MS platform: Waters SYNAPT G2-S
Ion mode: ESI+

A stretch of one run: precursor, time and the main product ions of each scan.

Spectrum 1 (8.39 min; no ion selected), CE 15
#m/z | Intensität
91.0541 | 17
105.0697 | 15
117.0699 | 11
119.0855 | 100
120.0890 | 9
129.0696 | 12
131.0852 | 13
133.0859 | 8
141.0698 | 8
143.0852 | 8
145.1010 | 10
155.0852 | 12
159.0799 | 16
169.1003 | 10
184.0730 | 48
201.0459 | 14
215.1422 | 9
279.0923 | 16
281.1885 | 13
299.1992 | 20
357.2010 | 13
365.1431 | 10
371.1297 | 10
375.2122 | 11
403.2435 | 28
437.1912 | 83
438.1949 | 21
453.1656 | 29

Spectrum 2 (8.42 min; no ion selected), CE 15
#m/z | Intensität
89.0598 | 8
91.0544 | 11
105.0699 | 13
117.0703 | 9
119.0855 | 100
120.0886 | 9
129.0697 | 12
131.0851 | 10
133.0648 | 8
145.1009 | 8
155.0851 | 10
159.0800 | 10
169.1011 | 8
184.0728 | 41
201.0453 | 12
215.1428 | 9
255.2307 | 13
268.2628 | 21
279.0929 | 13
281.1888 | 11
299.2000 | 17
365.1444 | 8
375.2117 | 8
403.2440 | 26
437.1917 | 73
438.1951 | 19
453.1661 | 27
454.1694 | 8

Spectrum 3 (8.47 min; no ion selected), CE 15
#m/z | Intensität
89.0594 | 13
91.0540 | 14
105.0696 | 22
119.0854 | 100
120.0884 | 10
129.0697 | 12
131.0853 | 13
133.0858 | 14
141.0695 | 8
145.1010 | 8
155.0853 | 9
159.0800 | 10
184.0727 | 56
199.1685 | 8
201.0456 | 14
255.2303 | 17
258.2786 | 10
268.2624 | 31
279.0917 | 15
281.1895 | 8
299.1994 | 17
304.2989 | 14
365.1441 | 10
375.2120 | 9
403.2435 | 20
437.1913 | 79
438.1942 | 20
453.1646 | 29

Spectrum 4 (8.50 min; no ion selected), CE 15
#m/z | Intensität
89.0596 | 32
91.0541 | 20
95.0853 | 13
105.0699 | 45
117.0694 | 13
119.0851 | 100
121.0646 | 13
129.0693 | 14
131.0850 | 17
133.0858 | 30
159.0800 | 15
177.1112 | 13
184.0727 | 89
201.0452 | 20
268.2623 | 44
279.0917 | 21
299.1990 | 23
365.1440 | 18
375.2113 | 15
403.2432 | 19
437.1914 | 81
438.1939 | 22
453.1652 | 28
705.3770 | 27
749.4037 | 30
793.4308 | 31
794.6018 | 16
837.4542 | 20

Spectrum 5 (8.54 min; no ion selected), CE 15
#m/z | Intensität
87.0438 | 14
89.0596 | 53
91.0540 | 17
105.0698 | 55
117.0695 | 14
119.0852 | 58
121.0648 | 28
131.0853 | 17
133.0859 | 39
177.1114 | 17
184.0727 | 100
201.0458 | 23
268.2623 | 73
279.0920 | 26
299.1988 | 19
324.3248 | 14
365.1438 | 15
375.2131 | 18
437.1912 | 43
438.1939 | 14
705.3813 | 19
749.4025 | 25
793.4311 | 27
794.5991 | 15
837.4561 | 26
881.4813 | 26
925.5114 | 19
969.5334 | 24

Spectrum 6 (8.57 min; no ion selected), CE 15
#m/z | Intensität
89.0597 | 68
105.0697 | 53
119.0854 | 29
121.0647 | 52
131.0855 | 22
133.0855 | 63
147.0801 | 21
177.1115 | 25
184.0727 | 100
201.0461 | 21
268.2624 | 38
279.0922 | 24
661.3528 | 34
705.3792 | 78
706.3812 | 26
721.3519 | 29
744.4495 | 25
749.4037 | 97
750.4073 | 42
765.3793 | 41
788.4760 | 22
793.4308 | 84
794.4326 | 36
809.4039 | 33
837.4556 | 52
838.4605 | 25
853.4310 | 24
881.4818 | 31

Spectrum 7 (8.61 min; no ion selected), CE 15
#m/z | Intensität
89.0597 | 33
91.0538 | 17
105.0699 | 34
119.0854 | 19
121.0645 | 28
131.0852 | 16
133.0853 | 34
147.0800 | 14
159.0799 | 16
177.1115 | 19
184.0727 | 100
201.0456 | 15
279.0921 | 21
299.1992 | 19
324.3243 | 13
573.3009 | 21
617.3276 | 24
661.3513 | 27
705.3776 | 46
706.3828 | 13
721.3527 | 17
749.4039 | 41
750.4071 | 18
765.3789 | 17
793.4300 | 30
794.6005 | 16
809.4031 | 13
837.4559 | 16

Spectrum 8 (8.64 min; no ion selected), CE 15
#m/z | Intensität
89.0594 | 19
91.0544 | 12
105.0698 | 20
119.0851 | 19
121.0645 | 11
129.0691 | 10
131.0852 | 12
133.0859 | 17
143.0851 | 9
159.0796 | 14
184.0727 | 100
201.0457 | 17
203.1425 | 12
215.1424 | 10
219.1732 | 17
279.0923 | 20
281.1887 | 11
285.2013 | 10
299.1989 | 18
324.3255 | 10
357.2014 | 9
365.1449 | 10
371.2167 | 10
375.2118 | 12
744.5839 | 10
793.4288 | 10
794.6004 | 17
795.6024 | 9

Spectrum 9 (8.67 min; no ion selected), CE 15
#m/z | Intensität
89.0599 | 13
91.0543 | 11
95.0853 | 9
105.0696 | 18
109.1009 | 8
117.0698 | 9
119.0856 | 14
129.0698 | 10
131.0850 | 12
133.0857 | 12
133.1010 | 10
145.1008 | 9
147.1163 | 8
155.0855 | 10
159.0796 | 11
169.1007 | 9
184.0727 | 100
201.0455 | 15
219.1736 | 9
279.0917 | 16
281.1895 | 9
299.1996 | 16
357.2022 | 9
365.1443 | 10
375.2108 | 10
705.3831 | 9
744.5840 | 11
794.5992 | 19

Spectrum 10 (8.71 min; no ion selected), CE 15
#m/z | Intensität
81.0698 | 8
89.0594 | 10
91.0538 | 10
95.0850 | 8
105.0700 | 14
119.0854 | 13
129.0698 | 11
131.0856 | 10
133.0856 | 11
133.1011 | 8
145.1009 | 8
147.1163 | 8
155.0852 | 8
159.0801 | 9
169.1007 | 8
184.0727 | 100
201.0455 | 12
215.1422 | 8
279.0918 | 15
299.1992 | 15
337.2327 | 8
339.1909 | 8
365.1447 | 9
375.2121 | 10
379.1596 | 8
709.4227 | 8
794.6009 | 18
795.6061 | 9

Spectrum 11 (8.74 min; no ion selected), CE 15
#m/z | Intensität
89.0595 | 10
91.0540 | 9
95.0857 | 8
105.0698 | 16
117.0698 | 8
119.0852 | 11
129.0694 | 8
131.0852 | 8
133.0855 | 10
133.1007 | 8
143.0850 | 7
145.1009 | 7
147.1165 | 8
155.0849 | 8
159.0798 | 10
184.0728 | 100
201.0457 | 14
279.0919 | 14
281.1882 | 8
299.1992 | 14
337.1046 | 9
365.1438 | 9
371.2176 | 9
375.2119 | 9
709.4241 | 9
744.5873 | 9
794.6017 | 18
795.6054 | 11

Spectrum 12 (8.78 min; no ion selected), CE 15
#m/z | Intensität
81.0698 | 7
89.0594 | 11
91.0540 | 8
95.0855 | 9
105.0699 | 13
117.0695 | 7
119.0852 | 9
129.0694 | 9
131.0854 | 10
133.0857 | 8
133.1009 | 8
145.1008 | 8
147.1162 | 7
159.0800 | 8
184.0728 | 100
201.0457 | 12
279.0915 | 11
281.1887 | 7
299.1996 | 13
324.3243 | 8
357.2009 | 7
365.1436 | 7
371.2170 | 8
375.2124 | 9
709.4246 | 10
744.5866 | 11
794.6015 | 18
795.6065 | 10

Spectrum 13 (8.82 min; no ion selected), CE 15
#m/z | Intensität
89.0594 | 9
91.0538 | 7
95.0857 | 8
105.0696 | 12
116.0528 | 8
119.0852 | 9
121.1007 | 6
129.0696 | 8
131.0851 | 9
133.0854 | 8
133.1010 | 7
145.1002 | 7
147.1163 | 8
159.0802 | 7
184.0727 | 100
201.0457 | 9
227.1997 | 7
279.0918 | 13
281.1892 | 6
283.2616 | 10
299.1983 | 12
357.2023 | 10
365.1446 | 7
375.2120 | 11
709.4247 | 15
744.5867 | 10
794.6006 | 19
795.6041 | 10

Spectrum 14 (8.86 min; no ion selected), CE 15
#m/z | Intensität
81.0699 | 6
89.0596 | 8
91.0541 | 8
95.0851 | 6
105.0695 | 10
109.1011 | 6
116.0526 | 8
119.0852 | 7
131.0851 | 7
133.0857 | 7
133.1009 | 6
145.1008 | 6
184.0725 | 100
185.0764 | 6
199.1681 | 6
201.0453 | 9
227.1994 | 7
279.0921 | 11
283.2619 | 16
299.1982 | 10
332.3289 | 8
357.2009 | 8
365.1444 | 6
375.2117 | 9
709.4250 | 13
744.5839 | 9
794.6004 | 18
795.6058 | 10

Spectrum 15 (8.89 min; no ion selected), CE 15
#m/z | Intensität
89.0596 | 9
91.0542 | 7
95.0852 | 6
105.0697 | 10
119.0853 | 6
133.0851 | 8
133.1012 | 5
145.1006 | 5
147.1162 | 6
155.0852 | 6
184.0727 | 100
185.0752 | 6
199.1684 | 6
201.0450 | 8
227.1993 | 12
279.0918 | 10
283.2617 | 10
284.3299 | 9
299.1989 | 9
324.3247 | 6
357.2016 | 7
365.1437 | 6
375.2124 | 8
709.4237 | 12
744.5864 | 10
745.5912 | 6
794.6002 | 19
795.6064 | 10

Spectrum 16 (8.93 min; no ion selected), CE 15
#m/z | Intensität
89.0594 | 11
91.0541 | 6
93.0696 | 5
95.0853 | 6
98.9839 | 16
105.0696 | 8
107.0853 | 5
109.1009 | 5
119.0852 | 6
129.0696 | 6
131.0854 | 6
133.0854 | 8
145.1006 | 5
147.1163 | 6
184.0725 | 100
201.0451 | 8
227.1994 | 17
279.0918 | 10
283.2621 | 6
284.3297 | 19
299.1989 | 10
357.2027 | 7
365.1438 | 6
375.2121 | 8
709.4228 | 11
744.5842 | 10
794.6010 | 19
795.6069 | 7

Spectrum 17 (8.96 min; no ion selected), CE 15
#m/z | Intensität
81.0697 | 5
86.0961 | 5
89.0594 | 9
91.0541 | 6
95.0854 | 6
105.0699 | 9
109.1011 | 5
119.0854 | 6
129.0693 | 6
131.0853 | 6
133.0856 | 9
135.1167 | 5
145.1009 | 5
147.1164 | 5
184.0727 | 100
185.0761 | 5
201.0461 | 6
227.1995 | 25
279.0918 | 8
284.3304 | 6
299.1994 | 7
357.2014 | 7
375.2113 | 7
709.4252 | 9
744.5853 | 10
794.6013 | 18
795.6047 | 7
836.6107 | 5

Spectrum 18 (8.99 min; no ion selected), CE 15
#m/z | Intensität
89.0596 | 8
91.0542 | 6
95.0853 | 6
105.0694 | 8
119.0853 | 6
129.0694 | 6
131.0853 | 7
133.0857 | 9
135.1163 | 5
143.0848 | 5
145.1006 | 5
155.0852 | 5
159.0799 | 10
184.0727 | 100
185.0765 | 5
201.0454 | 6
215.1419 | 7
227.1997 | 29
279.0920 | 7
281.1890 | 5
299.1995 | 11
339.1916 | 9
357.2017 | 5
709.4241 | 7
744.5869 | 9
794.6013 | 18
795.6061 | 8
836.6099 | 5

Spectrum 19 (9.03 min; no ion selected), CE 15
#m/z | Intensität
89.0597 | 9
91.0543 | 6
105.0700 | 8
117.0693 | 5
119.0850 | 5
129.0696 | 5
131.0854 | 6
133.0859 | 8
147.1166 | 5
155.0849 | 6
159.0798 | 11
161.1316 | 5
169.1007 | 5
184.0727 | 100
185.0757 | 5
201.0456 | 6
215.1416 | 9
227.1997 | 29
279.0916 | 6
281.1883 | 6
299.1983 | 11
324.3243 | 6
326.3764 | 6
339.1909 | 12
357.2014 | 5
744.5854 | 10
794.6008 | 18
795.6046 | 8

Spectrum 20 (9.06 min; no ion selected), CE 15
#m/z | Intensität
86.0963 | 5
89.0597 | 8
91.0540 | 6
95.0853 | 6
105.0697 | 8
119.0853 | 5
131.0851 | 8
133.0857 | 8
145.1007 | 5
155.0853 | 4
159.0797 | 10
184.0727 | 100
185.0763 | 5
201.0457 | 5
215.1421 | 8
227.1996 | 28
279.0922 | 6
281.1887 | 5
296.2934 | 26
297.2973 | 6
299.1992 | 10
324.3249 | 6
339.1918 | 13
357.2021 | 5
744.5875 | 8
745.5890 | 4
794.6017 | 17
795.6040 | 8

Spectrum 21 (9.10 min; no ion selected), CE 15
#m/z | Intensität
89.0594 | 7
91.0539 | 6
95.0854 | 5
105.0696 | 8
116.0526 | 13
117.0694 | 5
119.0854 | 5
129.0694 | 6
131.0851 | 6
133.0857 | 7
155.0852 | 5
159.0799 | 13
184.0726 | 100
185.0760 | 5
201.0457 | 5
215.1420 | 8
227.1995 | 21
279.0919 | 5
281.1889 | 6
296.2933 | 52
297.2967 | 10
299.1987 | 10
339.1912 | 13
744.5858 | 9
745.5880 | 5
794.5995 | 19
795.6044 | 10
836.6118 | 5

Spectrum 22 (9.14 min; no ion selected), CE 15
#m/z | Intensität
81.0697 | 4
86.0963 | 4
89.0597 | 8
91.0542 | 5
95.0853 | 6
105.0697 | 7
116.0527 | 7
119.0853 | 4
131.0853 | 5
133.0857 | 7
147.1164 | 4
159.0806 | 9
184.0730 | 100
185.0760 | 5
215.1423 | 7
227.1997 | 12
279.0919 | 5
281.1885 | 5
296.2936 | 36
297.2965 | 7
299.1991 | 9
339.1918 | 12
368.4228 | 5
689.3981 | 5
744.5867 | 8
745.5906 | 4
794.6022 | 17
795.6047 | 8

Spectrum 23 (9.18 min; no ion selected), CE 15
#m/z | Intensität
86.0963 | 4
89.0595 | 6
91.0542 | 4
95.0853 | 4
105.0698 | 6
116.0529 | 6
131.0858 | 5
133.0857 | 5
159.0797 | 5
184.0728 | 100
185.0763 | 5
215.1424 | 4
227.2001 | 7
279.0919 | 4
296.2935 | 8
299.1991 | 7
311.2932 | 6
339.1914 | 8
368.4225 | 5
689.3992 | 5
691.4141 | 4
744.5864 | 9
745.5886 | 5
768.5872 | 4
770.6007 | 4
794.6010 | 18
795.6056 | 9
836.6115 | 4

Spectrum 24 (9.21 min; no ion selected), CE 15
#m/z | Intensität
86.0963 | 5
89.0596 | 6
95.0857 | 4
105.0697 | 6
109.1011 | 3
116.0530 | 4
119.0853 | 4
131.0851 | 4
133.0858 | 6
135.1164 | 3
147.1163 | 3
159.0802 | 3
184.0729 | 100
185.0762 | 4
215.1420 | 4
279.0922 | 4
299.1993 | 6
311.2932 | 8
339.1922 | 6
357.2017 | 4
368.4232 | 5
689.3994 | 4
691.4125 | 5
744.5859 | 8
745.5910 | 4
770.6010 | 4
794.6019 | 17
795.6052 | 9

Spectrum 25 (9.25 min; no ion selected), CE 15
#m/z | Intensität
86.0963 | 4
89.0597 | 9
95.0853 | 4
105.0699 | 7
116.0527 | 4
133.0858 | 8
177.1116 | 4
184.0729 | 100
185.0767 | 5
299.1994 | 5
311.2932 | 4
312.3617 | 5
339.1908 | 5
357.2018 | 6
368.4231 | 6
669.4171 | 4
689.3984 | 4
691.4147 | 8
713.4404 | 7
744.5844 | 9
745.5892 | 4
757.4666 | 7
770.5999 | 5
773.4424 | 4
794.6010 | 19
795.6038 | 10
801.4938 | 5
836.6124 | 4

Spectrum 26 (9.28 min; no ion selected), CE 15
#m/z | Intensität
89.0597 | 12
105.0698 | 8
133.0856 | 10
177.1115 | 5
184.0728 | 100
185.0761 | 5
277.2151 | 4
299.1988 | 4
357.2021 | 7
368.4235 | 6
581.3635 | 5
625.3893 | 10
641.3623 | 4
669.4162 | 11
670.4196 | 4
685.3882 | 6
691.4144 | 13
692.4170 | 5
707.3863 | 4
713.4413 | 10
729.4158 | 5
744.5867 | 9
745.5897 | 4
757.4666 | 7
770.6023 | 4
794.6019 | 17
795.6045 | 9
801.4919 | 5

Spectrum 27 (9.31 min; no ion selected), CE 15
#m/z | Intensität
89.0596 | 13
105.0697 | 9
121.0646 | 5
133.0857 | 12
177.1116 | 6
184.0729 | 100
185.0762 | 5
277.2152 | 5
357.2018 | 5
368.4226 | 5
493.3112 | 5
537.3373 | 8
581.3634 | 10
597.3371 | 4
625.3885 | 10
641.3636 | 5
669.4145 | 10
685.3872 | 4
691.4142 | 14
692.4177 | 6
707.3873 | 4
713.4410 | 9
729.4141 | 4
744.5870 | 9
757.4681 | 7
794.6017 | 17
795.6051 | 9
801.4936 | 4

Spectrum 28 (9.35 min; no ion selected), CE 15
#m/z | Intensität
89.0596 | 13
105.0697 | 9
121.0646 | 6
133.0857 | 13
177.1116 | 6
184.0728 | 100
185.0765 | 5
277.2153 | 5
299.1993 | 5
339.1918 | 6
357.2020 | 6
368.4236 | 4
449.2847 | 5
493.3120 | 8
537.3370 | 8
581.3641 | 9
625.3894 | 10
641.3632 | 5
669.4155 | 10
685.3893 | 4
691.4147 | 25
692.4185 | 10
707.3881 | 7
713.4415 | 7
744.5867 | 8
770.6008 | 4
794.6024 | 17
795.6048 | 8

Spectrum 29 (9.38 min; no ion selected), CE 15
#m/z | Intensität
89.0597 | 13
105.0696 | 10
121.0648 | 6
133.0857 | 12
147.0802 | 5
177.1116 | 5
184.0728 | 100
185.0759 | 5
339.1915 | 5
357.2021 | 5
449.2855 | 4
493.3116 | 7
537.3376 | 8
581.3636 | 9
625.3889 | 8
669.4158 | 5
691.4148 | 23
692.4185 | 10
707.3870 | 7
744.5873 | 9
765.4147 | 4
770.6022 | 5
794.6019 | 17
795.6055 | 9
809.4407 | 6
853.4655 | 7
897.4936 | 7
941.5188 | 5

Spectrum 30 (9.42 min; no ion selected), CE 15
#m/z | Intensität
89.0596 | 10
105.0698 | 9
121.0647 | 5
133.0857 | 10
147.0803 | 4
177.1117 | 5
184.0730 | 100
185.0763 | 5
227.1998 | 5
339.1921 | 5
421.2313 | 6
449.2857 | 6
493.3109 | 8
537.3368 | 6
581.3635 | 4
677.3634 | 5
691.4153 | 19
692.4178 | 7
707.3857 | 5
721.3881 | 6
744.5863 | 9
765.4144 | 8
770.6005 | 4
794.6022 | 19
795.6053 | 9
809.4407 | 8
836.6135 | 4
853.4666 | 5

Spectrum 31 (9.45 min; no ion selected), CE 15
#m/z | Intensität
86.0962 | 4
89.0596 | 7
105.0697 | 7
121.0647 | 4
133.0855 | 7
184.0728 | 100
185.0760 | 5
225.1267 | 3
227.1996 | 7
339.1920 | 4
368.4231 | 5
375.2123 | 3
449.2848 | 4
493.3109 | 4
589.3099 | 3
633.3366 | 6
677.3630 | 7
691.4147 | 17
692.4183 | 7
707.3874 | 5
721.3891 | 5
744.5863 | 8
745.5906 | 4
765.4140 | 4
770.6002 | 4
794.6019 | 17
795.6047 | 9
836.6125 | 4

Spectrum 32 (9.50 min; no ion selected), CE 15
#m/z | Intensität
86.0963 | 4
89.0597 | 5
95.0852 | 3
105.0697 | 5
121.0646 | 2
124.9994 | 2
133.0856 | 5
177.1115 | 2
184.0728 | 100
185.0759 | 5
227.1996 | 8
266.9979 | 3
368.4234 | 8
369.4270 | 2
411.0914 | 3
545.2842 | 2
589.3105 | 3
633.3361 | 2
691.4139 | 6
692.4183 | 3
744.5864 | 8
745.5889 | 4
768.5855 | 3
770.6012 | 5
794.6016 | 18
795.6060 | 9
796.6078 | 2
836.6132 | 4

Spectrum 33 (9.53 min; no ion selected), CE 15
#m/z | Intensität
86.0964 | 4
89.0596 | 4
95.0854 | 2
105.0698 | 3
124.9994 | 2
133.0857 | 4
184.0728 | 100
185.0760 | 5
227.1996 | 7
266.9979 | 3
340.3922 | 13
341.3954 | 3
368.4232 | 8
411.0916 | 4
691.4146 | 3
744.5862 | 8
745.5895 | 4
768.5865 | 3
770.6002 | 4
771.6050 | 2
794.6008 | 17
795.6038 | 9
796.6091 | 2
836.6114 | 4

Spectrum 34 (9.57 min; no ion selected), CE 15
#m/z | Intensität
86.0963 | 4
89.0594 | 4
105.0697 | 3
124.9992 | 2
133.0855 | 3
184.0727 | 100
185.0757 | 5
227.1997 | 6
340.3925 | 5
368.4229 | 7
691.4144 | 2
744.5853 | 8
745.5894 | 4
768.5834 | 3
770.6001 | 5
794.6013 | 18
795.6043 | 8
796.6075 | 2
836.6122 | 4
837.6148 | 2

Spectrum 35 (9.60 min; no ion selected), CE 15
#m/z | Intensität
86.0962 | 4
89.0595 | 4
105.0696 | 2
124.9994 | 2
133.0856 | 3
184.0728 | 100
185.0760 | 5
227.1998 | 6
255.2305 | 2
368.4230 | 4
744.5860 | 8
745.5886 | 4
750.5580 | 11
751.5611 | 5
768.5843 | 3
770.6010 | 5
771.6031 | 2
794.6010 | 18
795.6046 | 9
796.6091 | 2
836.6111 | 4
837.6140 | 2

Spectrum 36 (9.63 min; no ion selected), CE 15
#m/z | Intensität
86.0963 | 4
89.0594 | 4
124.9994 | 2
133.0856 | 3
184.0727 | 100
185.0757 | 5
227.1992 | 4
255.2305 | 2
744.5855 | 8
745.5888 | 4
750.5568 | 5
751.5591 | 3
768.5854 | 2
770.6006 | 4
771.6036 | 2
794.6013 | 18
795.6050 | 8
796.6073 | 2
836.6111 | 4
837.6141 | 2

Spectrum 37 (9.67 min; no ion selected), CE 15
#m/z | Intensität
86.0964 | 3
89.0594 | 5
95.0855 | 2
105.0696 | 2
133.0855 | 4
184.0727 | 100
185.0757 | 5
227.1997 | 3
255.2306 | 2
324.3245 | 70
325.3278 | 14
595.3781 | 3
639.4036 | 3
683.4302 | 2
744.5853 | 8
745.5892 | 4
768.5847 | 2
770.6003 | 5
771.6035 | 2
794.6010 | 18
795.6035 | 9
796.6064 | 2
836.6118 | 4
837.6138 | 2

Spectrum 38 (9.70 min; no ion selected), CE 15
#m/z | Intensität
89.0596 | 3
133.0855 | 3
184.0727 | 51
185.0759 | 2
324.3249 | 100
325.3281 | 20
326.3310 | 2
507.3268 | 3
551.3531 | 3
595.3785 | 3
639.4052 | 2
744.5862 | 4
770.6017 | 2
794.6015 | 9
795.6049 | 4

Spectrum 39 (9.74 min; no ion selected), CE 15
#m/z | Intensität
86.0963 | 3
89.0596 | 6
121.0645 | 4
133.0856 | 5
184.0728 | 100
185.0760 | 5
291.2305 | 3
324.3247 | 69
325.3278 | 14
368.4231 | 15
369.4266 | 4
419.2743 | 5
463.3006 | 10
464.3044 | 3
507.3267 | 11
508.3301 | 3
551.3524 | 8
552.3558 | 3
567.3264 | 3
595.3786 | 5
611.3530 | 3
639.4044 | 4
744.5854 | 7
745.5892 | 4
770.6008 | 5
794.6013 | 18
795.6042 | 8
836.6122 | 4

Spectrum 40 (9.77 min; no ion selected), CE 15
#m/z | Intensität
86.0962 | 4
89.0595 | 5
121.0644 | 3
133.0857 | 5
184.0727 | 100
185.0760 | 5
324.3245 | 11
357.2017 | 3
368.4231 | 54
369.4267 | 14
419.2747 | 6
463.3005 | 11
464.3043 | 3
507.3266 | 11
508.3298 | 3
551.3526 | 7
567.3264 | 2
595.3785 | 5
673.4036 | 8
674.4073 | 3
689.3779 | 2
744.5856 | 8
745.5897 | 3
770.6010 | 5
771.6050 | 2
794.6015 | 18
795.6046 | 9
836.6119 | 4

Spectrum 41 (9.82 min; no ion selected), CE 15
#m/z | Intensität
86.0963 | 3
89.0595 | 4
105.0696 | 2
121.0645 | 2
124.9994 | 2
133.0854 | 3
184.0727 | 100
185.0758 | 5
324.3245 | 4
339.1911 | 3
357.2013 | 4
368.4229 | 11
369.4267 | 3
419.2743 | 4
463.3007 | 7
507.3260 | 7
508.3294 | 2
551.3521 | 3
673.4037 | 12
674.4071 | 5
689.3782 | 3
744.5859 | 7
745.5894 | 3
770.6008 | 5
794.6011 | 16
795.6043 | 7
812.6104 | 2
836.6110 | 4

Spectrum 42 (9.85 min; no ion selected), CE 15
#m/z | Intensität
86.0964 | 3
89.0595 | 3
105.0696 | 2
133.0855 | 2
184.0727 | 100
185.0759 | 5
339.1913 | 3
357.2017 | 4
368.4228 | 5
463.3011 | 2
507.3263 | 2
673.4036 | 15
674.4069 | 6
689.3779 | 4
744.5858 | 7
745.5896 | 3
770.6010 | 5
771.6042 | 2
794.6010 | 17
795.6042 | 8
796.6075 | 2
812.6118 | 2
836.6113 | 4
837.6138 | 2

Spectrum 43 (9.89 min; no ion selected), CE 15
#m/z | Intensität
86.0963 | 4
89.0595 | 3
105.0696 | 2
124.9994 | 2
133.0855 | 2
184.0728 | 100
185.0758 | 5
339.1911 | 2
357.2018 | 3
368.4231 | 3
673.4034 | 10
674.4067 | 4
689.3774 | 3
744.5852 | 7
745.5878 | 3
770.6001 | 5
771.6036 | 2
794.6002 | 17
795.6037 | 8
796.6077 | 2
812.6109 | 2
836.6103 | 4

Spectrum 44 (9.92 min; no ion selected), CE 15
#m/z | Intensität
86.0963 | 3
89.0595 | 3
105.0696 | 2
124.9995 | 2
133.0854 | 3
184.0728 | 100
185.0759 | 5
368.4231 | 2
673.4037 | 4
744.5854 | 8
745.5892 | 4
768.5846 | 2
770.6011 | 6
771.6045 | 3
794.6011 | 18
795.6042 | 9
796.6077 | 2
812.6116 | 3
836.6111 | 4

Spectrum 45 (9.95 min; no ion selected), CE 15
#m/z | Intensität
86.0962 | 3
89.0594 | 2
124.9996 | 2
133.0855 | 2
184.0727 | 100
184.1286 | 2
185.0757 | 5
673.4033 | 2
744.5850 | 8
745.5883 | 3
770.6001 | 6
771.6038 | 3
794.6005 | 18
795.6034 | 9
796.6066 | 2
812.6109 | 2
820.6151 | 2
836.6107 | 4

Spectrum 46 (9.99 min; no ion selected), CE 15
#m/z | Intensität
86.0963 | 3
89.0595 | 2
133.0856 | 2
184.0728 | 100
184.1286 | 2
185.0757 | 5
744.5861 | 7
745.5903 | 3
770.6011 | 5
771.6048 | 3
794.6011 | 16
795.6046 | 8
796.6080 | 2
812.6119 | 3
836.6124 | 3
837.6141 | 2
